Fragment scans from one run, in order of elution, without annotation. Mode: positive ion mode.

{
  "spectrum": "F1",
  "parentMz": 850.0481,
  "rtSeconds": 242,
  "MZ": [222.9645,228.9121,245.9366,291.9976,451.9259,451.9485,470.9375,523.9579,566.1406,621.6573,673.2568,675.9855,724.7055,732.9611,807.8484,807.9994,809.0101,850.0519],
  "relInt": [7.40,7.95,7.12,8.22,6.85,6.85,10.69,7.67,6.85,9.59,7.12,14.79,6.85,6.85,10.69,100.00,28.22,53.42]
}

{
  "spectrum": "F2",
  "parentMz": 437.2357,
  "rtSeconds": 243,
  "MZ": [158.0295,226.9559,239.9715,287.9469,294.9526,314.0037,318.1304,320.1687,340.1038,343.0335,355.0043,389.9945,394.9383,396.0437,397.9306,406.9588,411.9176,437.2394],
  "relInt": [6.54,17.33,5.68,11.65,6.54,6.82,6.25,5.40,8.24,5.40,7.39,6.25,6.25,6.25,10.51,7.10,5.68,100.00]
}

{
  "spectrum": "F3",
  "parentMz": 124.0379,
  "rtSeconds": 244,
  "MZ": [78.0311,99.9461,101.0122,113.9606,115.0109,115.9403,124.0386],
  "relInt": [6.82,2.89,3.62,15.09,2.89,2.07,100.00]
}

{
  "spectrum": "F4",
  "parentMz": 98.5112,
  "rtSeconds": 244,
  "MZ": [87.0057,96.0082],
  "relInt": [71.93,100.00]
}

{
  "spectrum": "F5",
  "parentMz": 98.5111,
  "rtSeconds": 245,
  "MZ": [87.0027,96.0089],
  "relInt": [100.00,38.05]
}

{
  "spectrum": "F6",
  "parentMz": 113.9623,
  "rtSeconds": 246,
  "MZ": [113.0321,113.0658,113.9314,113.9645],
  "relInt": [17.20,10.03,4.30,100.00]
}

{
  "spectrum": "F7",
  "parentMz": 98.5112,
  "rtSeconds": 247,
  "MZ": [76.0181,77.9983,81.9580,87.0028],
  "relInt": [21.63,17.30,14.60,100.00]
}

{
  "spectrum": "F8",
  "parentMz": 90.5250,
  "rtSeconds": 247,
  "MZ": [77.9971,82.9959,87.0033,88.0043,88.0216],
  "relInt": [21.17,15.06,100.00,8.55,9.77]
}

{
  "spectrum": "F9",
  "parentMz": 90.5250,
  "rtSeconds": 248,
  "MZ": [77.9982,78.9988,79.0173,82.9957,86.9690,87.0026,87.0409,88.0080,88.0227],
  "relInt": [44.53,4.08,7.42,2.97,6.68,100.00,7.60,8.16,11.69]
}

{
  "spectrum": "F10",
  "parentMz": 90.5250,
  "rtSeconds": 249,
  "MZ": [77.9939,78.0967,78.2476,87.0030,87.5038,90.5232],
  "relInt": [7.60,5.47,5.77,100.00,9.12,12.46]
}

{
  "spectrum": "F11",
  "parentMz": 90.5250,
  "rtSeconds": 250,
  "MZ": [77.9971,78.9989,79.0173,82.9953,87.0034,88.0016],
  "relInt": [35.16,5.63,10.75,10.24,100.00,4.95]
}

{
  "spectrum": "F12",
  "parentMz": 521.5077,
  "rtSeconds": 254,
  "MZ": [166.0893,167.9363,186.9798,188.0689,231.9732,247.9293,272.9977,282.9704,343.9222,405.6793,411.9012,437.0255,489.4823,497.1348,498.4872,498.9950,507.4805,509.9977],
  "relInt": [8.83,8.83,7.24,7.69,6.79,9.50,6.79,9.28,8.37,7.01,6.79,11.77,9.95,7.24,100.00,25.56,9.05,18.10]
}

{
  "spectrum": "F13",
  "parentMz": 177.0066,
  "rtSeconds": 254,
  "MZ": [116.0656,119.0473,128.0501,129.9606,135.0385,136.0813,142.0547,153.0724,173.9876,177.0036],
  "relInt": [43.19,63.62,52.29,75.00,65.92,50.00,100.00,68.16,36.35,59.08]
}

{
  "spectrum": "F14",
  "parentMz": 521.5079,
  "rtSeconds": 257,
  "MZ": [89.0592,135.0047,163.0117,177.1068,231.0315,367.9110,381.9803,480.7003,489.1292,489.4946,498.4900,498.9914,503.2767,503.3042,504.3048,507.4985,507.9936,508.5284],
  "relInt": [14.01,9.06,11.26,12.63,9.06,12.36,11.26,9.06,10.16,15.93,100.00,14.28,11.81,9.34,9.89,56.30,12.63,9.06]
}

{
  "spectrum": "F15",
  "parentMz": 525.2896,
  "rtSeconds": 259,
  "MZ": [96.0181,179.1182,200.1308,217.9593,274.9814,335.0029,337.2047,337.9341,394.0088,394.9426,403.0282,405.0452,413.9745,422.9505,453.8407,453.9550,498.9965,525.2893],
  "relInt": [10.86,7.35,14.06,8.95,7.35,9.58,7.67,9.27,8.62,13.10,10.22,14.70,10.54,9.58,10.22,7.35,19.81,100.00]
}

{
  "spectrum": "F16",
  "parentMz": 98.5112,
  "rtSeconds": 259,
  "MZ": [81.9597,82.9950,87.0002,88.9520,90.9477,96.0084],
  "relInt": [80.49,78.08,90.27,58.57,48.79,100.00]
}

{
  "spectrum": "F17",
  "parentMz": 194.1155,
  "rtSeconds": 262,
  "MZ": [84.0440,106.0767,116.9612,117.9921,120.0829,133.0709,135.0441,141.0556,148.0613,151.9451,152.9314,152.9630,162.8991,167.0232,168.9543,171.9865,173.9902,194.1170],
  "relInt": [5.43,6.92,4.44,5.68,6.42,7.41,42.72,7.41,8.15,6.17,5.18,5.18,6.92,6.42,4.94,4.69,9.14,100.00]
}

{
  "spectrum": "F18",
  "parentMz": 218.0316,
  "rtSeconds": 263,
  "MZ": [84.9576,86.0980,98.9743,113.0316,116.9830,123.0337,125.9825,158.0098,158.9986,176.0234,176.9791,177.0065,189.0836,190.1225,193.0142,198.9317,200.0020,215.9504],
  "relInt": [39.55,31.86,100.00,37.36,25.27,28.57,25.27,61.52,47.25,51.63,34.07,35.17,52.75,32.95,36.26,26.38,29.66,38.46]
}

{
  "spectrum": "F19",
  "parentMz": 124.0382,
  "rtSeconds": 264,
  "MZ": [78.0353,99.9464,100.9464,102.9823,113.9627,114.9347,115.9561,124.0384],
  "relInt": [5.27,2.39,2.19,2.39,11.84,1.99,1.19,100.00]
}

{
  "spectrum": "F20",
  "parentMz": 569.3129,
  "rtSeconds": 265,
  "MZ": [161.0092,209.0846,306.8773,311.2652,318.9654,366.8425,381.0706,408.9979,421.0304,455.8314,457.7061,464.9478,476.0112,487.9386,527.0173,532.7460,538.8555,569.3156],
  "relInt": [9.23,9.23,9.23,8.00,8.31,9.54,8.00,8.62,8.31,8.00,12.61,11.69,8.00,8.00,18.15,9.23,13.54,100.00]
}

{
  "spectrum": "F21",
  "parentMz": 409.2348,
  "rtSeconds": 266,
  "MZ": [84.0793,110.0692,111.0735,120.0814,129.1016,178.9946,181.1081,186.1216,207.9366,209.0971,233.1602,245.1353,272.0072,340.1917,348.9519,352.9539,405.2566,409.2387],
  "relInt": [20.40,18.75,8.88,18.75,15.47,10.20,12.83,9.54,8.55,21.06,15.14,9.87,8.88,13.16,9.54,9.54,11.51,100.00]
}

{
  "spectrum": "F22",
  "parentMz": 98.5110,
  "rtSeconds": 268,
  "MZ": [77.9976,87.0013],
  "relInt": [82.47,100.00]
}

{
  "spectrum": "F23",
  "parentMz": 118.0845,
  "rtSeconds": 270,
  "MZ": [115.0550,116.0561,118.0851],
  "relInt": [18.30,6.10,100.00]
}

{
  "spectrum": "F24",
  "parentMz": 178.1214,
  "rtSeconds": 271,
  "MZ": [117.0668,119.0433,130.9994,132.9668,134.9583,140.9971,160.0067,178.1238],
  "relInt": [11.44,11.15,4.82,10.54,10.54,5.72,8.73,100.00]
}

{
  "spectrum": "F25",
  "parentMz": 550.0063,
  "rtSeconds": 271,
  "MZ": [113.9617,115.0527,115.9558,140.9938,273.1411,285.2733,324.9115,358.9746,370.9697,497.4723,519.4932,526.9899,527.5246,527.9969,531.4446,537.5446,538.5067,540.5149],
  "relInt": [16.35,16.35,22.96,14.39,14.39,16.35,13.62,17.13,15.95,14.39,16.35,100.00,14.39,32.69,14.01,14.39,41.63,36.96]
}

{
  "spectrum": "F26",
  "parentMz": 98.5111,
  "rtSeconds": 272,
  "MZ": [77.9978,87.0074,88.0032],
  "relInt": [100.00,46.28,43.29]
}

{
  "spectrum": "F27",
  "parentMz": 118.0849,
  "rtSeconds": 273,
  "MZ": [76.9278,96.0112,97.0213,106.9876,113.9624,115.0513,118.0850],
  "relInt": [12.88,3.84,8.22,8.76,16.99,4.93,100.00]
}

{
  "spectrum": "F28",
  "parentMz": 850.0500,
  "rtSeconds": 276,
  "MZ": [175.9854,185.9537,289.9158,309.0788,328.9720,348.1288,582.0363,602.5165,651.5566,673.8138,675.9948,702.8323,718.9002,807.8214,808.0085,808.9969,809.7305,850.0396],
  "relInt": [9.52,12.30,9.52,12.70,14.28,9.92,13.89,10.31,13.10,19.45,24.21,10.31,11.11,11.90,100.00,23.41,12.30,45.24]
}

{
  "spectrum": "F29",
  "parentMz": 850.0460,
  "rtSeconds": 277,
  "MZ": [297.9371,315.9486,437.3008,442.8063,565.4129,589.7756,591.2618,648.3499,655.9731,675.9792,682.5048,723.8834,808.0042,809.0004,810.0071,838.3295,847.3380,850.0480],
  "relInt": [5.70,6.58,9.43,6.58,7.68,6.58,7.68,7.02,10.31,7.02,5.92,6.36,100.00,7.68,6.14,6.36,6.58,39.26]
}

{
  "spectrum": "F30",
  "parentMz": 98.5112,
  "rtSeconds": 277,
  "MZ": [74.9661,87.0025,96.0074],
  "relInt": [45.88,100.00,93.41]
}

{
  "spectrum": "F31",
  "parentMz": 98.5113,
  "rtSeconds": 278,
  "MZ": [86.9837,87.0057,88.0243,96.0110],
  "relInt": [50.00,100.00,39.17,41.90]
}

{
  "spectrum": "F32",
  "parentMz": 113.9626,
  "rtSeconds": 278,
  "MZ": [90.9469,100.9435,108.9596,111.0194,113.9645],
  "relInt": [7.17,8.60,3.94,10.03,100.00]
}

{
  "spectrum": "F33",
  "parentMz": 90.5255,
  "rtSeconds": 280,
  "MZ": [77.9984,79.0172,82.9956,87.0032,88.0036,88.0204],
  "relInt": [47.39,8.81,15.15,100.00,6.88,8.26]
}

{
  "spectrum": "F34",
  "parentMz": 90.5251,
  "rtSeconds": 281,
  "MZ": [77.9998,82.9957,87.0037,88.0191],
  "relInt": [43.36,28.17,100.00,8.40]
}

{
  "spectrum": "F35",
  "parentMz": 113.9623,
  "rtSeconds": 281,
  "MZ": [90.9453,91.9986,95.0814,113.9634],
  "relInt": [6.34,13.02,9.16,100.00]
}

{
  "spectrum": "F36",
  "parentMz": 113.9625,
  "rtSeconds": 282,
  "MZ": [90.9465,100.9431,103.9392,113.9627],
  "relInt": [24.93,20.53,12.61,100.00]
}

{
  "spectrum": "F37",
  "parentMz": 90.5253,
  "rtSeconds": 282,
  "MZ": [77.9983,87.0034,88.0024,89.0174],
  "relInt": [21.85,100.00,5.52,4.86]
}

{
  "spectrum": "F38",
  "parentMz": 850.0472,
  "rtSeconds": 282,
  "MZ": [80.9439,293.9073,327.0034,345.8206,392.9774,492.1098,510.3127,539.0773,541.8542,609.9370,617.0585,618.7621,675.9733,678.8408,807.9979,808.9937,839.3550,850.0439],
  "relInt": [7.28,7.84,7.84,6.72,7.28,10.64,7.84,6.72,7.84,8.40,6.72,7.00,12.89,7.56,100.00,15.69,8.40,43.70]
}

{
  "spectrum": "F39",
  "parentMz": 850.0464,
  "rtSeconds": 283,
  "MZ": [175.9822,215.9674,227.9251,262.9827,346.9402,399.2468,420.9219,426.7877,452.8185,472.8931,648.1321,661.9264,726.8276,747.1563,808.0030,808.9996,810.0065,850.0482],
  "relInt": [12.70,5.49,4.17,5.49,4.93,4.93,5.30,5.49,5.30,9.09,4.35,4.93,4.74,4.54,100.00,17.04,6.06,24.80]
}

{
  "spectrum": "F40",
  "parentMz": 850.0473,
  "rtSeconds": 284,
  "MZ": [237.9209,276.0171,317.9427,328.9741,369.8491,437.7533,473.3436,543.9559,591.8677,667.9903,675.9635,691.7679,709.5126,807.6022,807.9946,809.0120,847.7369,850.0461],
  "relInt": [8.89,9.81,8.89,9.20,12.27,7.98,8.28,12.57,10.74,8.59,13.20,8.59,10.13,8.59,100.00,25.15,8.59,62.26]
}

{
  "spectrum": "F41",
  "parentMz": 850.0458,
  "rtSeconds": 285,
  "MZ": [299.9208,308.2040,312.9390,452.4627,519.8885,521.9191,542.6129,587.7082,625.8563,675.9715,676.0185,744.7946,787.5020,808.0028,809.0069,810.0188,846.4540,850.0494],
  "relInt": [7.52,7.52,7.30,7.52,10.84,6.20,7.30,7.08,6.20,21.24,6.41,6.63,6.63,100.00,11.06,7.30,6.63,50.24]
}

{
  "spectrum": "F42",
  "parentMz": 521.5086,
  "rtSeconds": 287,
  "MZ": [324.3390,347.9108,360.0396,395.4627,396.0037,400.8762,409.4004,442.9264,444.8742,483.9920,489.4856,498.4938,498.9973,499.3981,500.5012,507.4936,508.0042,514.5066],
  "relInt": [10.09,8.64,8.64,8.64,13.83,8.64,11.53,10.66,10.95,8.64,23.63,100.00,20.46,9.22,14.99,34.86,28.54,9.22]
}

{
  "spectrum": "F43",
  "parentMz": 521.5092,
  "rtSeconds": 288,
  "MZ": [250.9093,265.9568,316.2099,359.7210,360.9719,386.6943,433.7089,442.9936,482.6712,488.8886,489.4842,498.4951,499.0047,499.9630,507.4941,508.0030,510.0019,512.2986],
  "relInt": [10.36,9.07,9.84,8.29,8.55,10.10,8.55,10.10,8.55,8.29,22.28,100.00,18.14,8.55,60.35,18.65,11.91,9.58]
}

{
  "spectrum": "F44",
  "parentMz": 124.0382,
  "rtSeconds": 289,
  "MZ": [113.9635,124.0382],
  "relInt": [13.84,100.00]
}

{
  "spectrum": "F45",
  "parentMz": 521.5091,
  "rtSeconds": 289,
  "MZ": [135.0051,171.1069,244.1079,280.0007,287.9926,392.9630,434.0423,443.9967,444.4801,447.4020,460.0827,476.5443,480.4780,489.4781,498.4912,498.9953,507.4407,507.4966],
  "relInt": [5.93,6.78,5.93,6.14,5.93,7.63,6.35,6.78,9.53,6.57,8.05,6.99,6.35,9.32,100.00,16.53,6.35,53.61]
}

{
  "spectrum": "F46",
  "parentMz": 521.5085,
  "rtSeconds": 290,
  "MZ": [96.0165,249.9500,392.8973,412.4566,422.6838,431.9326,467.0266,489.4816,490.4859,497.6802,498.4921,498.7408,498.9609,498.9926,499.4951,507.4951,509.9951,519.0106],
  "relInt": [10.35,7.76,7.76,8.91,8.04,8.33,9.77,15.81,10.06,8.62,100.00,9.20,10.06,20.69,9.48,57.47,9.48,11.49]
}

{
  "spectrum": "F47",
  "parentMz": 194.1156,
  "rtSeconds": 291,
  "MZ": [80.9451,99.9774,109.9866,117.0732,121.0623,131.0003,133.1025,134.9977,138.0999,143.0504,149.0163,164.9792,169.9887,171.9675,172.0343,177.0537,183.0667,194.1146],
  "relInt": [6.05,9.22,6.34,6.63,16.71,7.50,8.64,6.63,10.09,8.36,27.10,8.36,6.34,8.64,8.36,7.50,6.34,100.00]
}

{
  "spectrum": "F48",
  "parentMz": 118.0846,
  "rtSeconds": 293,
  "MZ": [89.0135,104.0177,118.0843],
  "relInt": [11.04,11.36,100.00]
}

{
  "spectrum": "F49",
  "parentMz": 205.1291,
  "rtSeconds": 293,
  "MZ": [129.0661,132.0922,133.1029,145.0060,146.0204,149.1333,163.0149,165.0090,169.0647,173.0817,176.1496,178.0991,181.9947,187.1016,188.1075,195.0294,205.1294],
  "relInt": [5.76,4.45,8.37,3.67,5.50,6.54,7.59,19.90,10.73,9.69,6.28,7.86,13.61,12.56,5.50,5.24,100.00]
}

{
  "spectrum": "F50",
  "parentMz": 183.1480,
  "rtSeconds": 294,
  "MZ": [97.9686,112.9589,141.9575,143.0312,143.0818,147.1185,150.9650,156.1385,157.1405,157.9973,158.1480,158.9680,159.0169,159.9434,159.9681,173.9560,177.9734,183.1469],
  "relInt": [10.78,4.96,33.62,4.53,5.82,6.03,4.31,85.79,3.67,6.25,8.19,6.90,4.53,6.68,18.75,3.88,9.27,100.00]
}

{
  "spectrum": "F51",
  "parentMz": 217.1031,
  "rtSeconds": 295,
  "MZ": [128.9847,133.9315,148.9736,151.9359,158.9989,168.9917,170.1513,173.9847,174.9870,175.9959,177.0052,184.1253,187.9835,194.0006,198.1809,199.0273,217.1021],
  "relInt": [6.23,10.99,7.32,6.23,5.86,8.42,11.72,8.06,13.92,12.82,6.96,9.89,8.06,13.18,8.79,6.59,100.00]
}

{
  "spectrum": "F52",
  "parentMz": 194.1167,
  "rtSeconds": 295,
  "MZ": [107.0514,108.9572,123.9610,129.0534,130.0000,134.9638,135.0397,140.9533,140.9978,151.9520,152.9312,153.9761,155.9734,164.9835,171.9920,173.9794,176.9747,194.1147],
  "relInt": [9.44,11.89,9.09,11.89,12.24,9.09,20.63,7.34,9.44,7.34,11.89,10.14,8.39,11.54,13.64,6.64,8.39,100.00]
}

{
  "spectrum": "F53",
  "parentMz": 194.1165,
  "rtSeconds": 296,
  "MZ": [130.0348,134.9435,135.0452,152.9709,153.9787,164.0564,170.0068,170.9484,170.9681,171.9942,177.0364,191.0168,194.1142],
  "relInt": [13.18,4.65,31.01,13.18,8.14,16.66,6.98,10.08,4.26,7.75,12.40,9.30,100.00]
}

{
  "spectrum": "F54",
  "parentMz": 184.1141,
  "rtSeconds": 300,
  "MZ": [77.0047,97.9696,101.9496,102.9675,113.9612,115.9762,118.9932,120.9985,137.0726,141.9592,142.0531,143.0888,144.1008,151.0670,159.9685,161.0973,163.0079,184.1141],
  "relInt": [26.93,17.81,11.87,11.87,13.70,12.33,15.98,11.87,16.89,20.09,15.53,30.13,13.70,14.16,15.98,97.27,14.61,100.00]
}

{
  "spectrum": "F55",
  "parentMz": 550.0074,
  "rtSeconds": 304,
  "MZ": [115.9614,131.0005,133.9736,149.0132,216.9663,227.9225,314.9060,375.1581,390.1143,436.5103,446.8013,504.8676,526.5143,526.9884,528.9885,531.5075,532.5065,541.0201],
  "relInt": [27.86,22.83,19.63,13.70,12.33,14.16,12.33,12.33,13.70,16.44,13.70,13.70,32.42,100.00,22.38,46.58,15.98,15.98]
}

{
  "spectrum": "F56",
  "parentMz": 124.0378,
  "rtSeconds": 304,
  "MZ": [90.9425,100.9447,101.0073,106.0238,111.0374,113.9605,122.0234,124.0376],
  "relInt": [2.02,2.02,3.45,2.69,2.27,3.95,3.28,100.00]
}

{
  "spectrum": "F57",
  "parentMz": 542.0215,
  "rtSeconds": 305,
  "MZ": [229.9179,359.3340,433.4813,442.4844,451.4833,489.4860,490.4928,496.1442,498.4911,500.9969,505.7879,507.4982,508.0013,508.4925,509.0039,509.9975,519.0074,519.4980],
  "relInt": [7.22,7.04,7.76,16.06,7.04,15.70,7.40,7.94,100.00,11.91,7.40,41.70,10.11,7.04,7.76,34.30,16.97,6.68]
}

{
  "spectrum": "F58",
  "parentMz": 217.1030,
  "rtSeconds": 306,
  "MZ": [98.9736,116.9298,132.9515,133.9618,134.8634,139.9937,149.0024,151.9185,152.9713,155.9700,158.0112,159.0135,173.9871,174.9788,192.9995,194.9853,211.0580,217.1042],
  "relInt": [19.59,8.57,8.16,16.32,8.98,13.46,8.57,9.39,8.57,11.43,9.39,14.28,37.55,11.43,9.39,13.06,8.98,100.00]
}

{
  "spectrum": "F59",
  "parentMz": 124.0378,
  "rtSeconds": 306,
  "MZ": [80.0465,105.0693,109.0384,113.9619,124.0381],
  "relInt": [2.92,2.49,3.79,12.77,100.00]
}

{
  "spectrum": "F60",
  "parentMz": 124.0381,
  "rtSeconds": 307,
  "MZ": [79.0191,99.9452,111.0028,113.9636,124.0380],
  "relInt": [1.62,1.54,1.32,10.08,100.00]
}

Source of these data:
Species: Mus musculus
Acquired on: maXis
Health: autism spectrum disorder model
Dataset: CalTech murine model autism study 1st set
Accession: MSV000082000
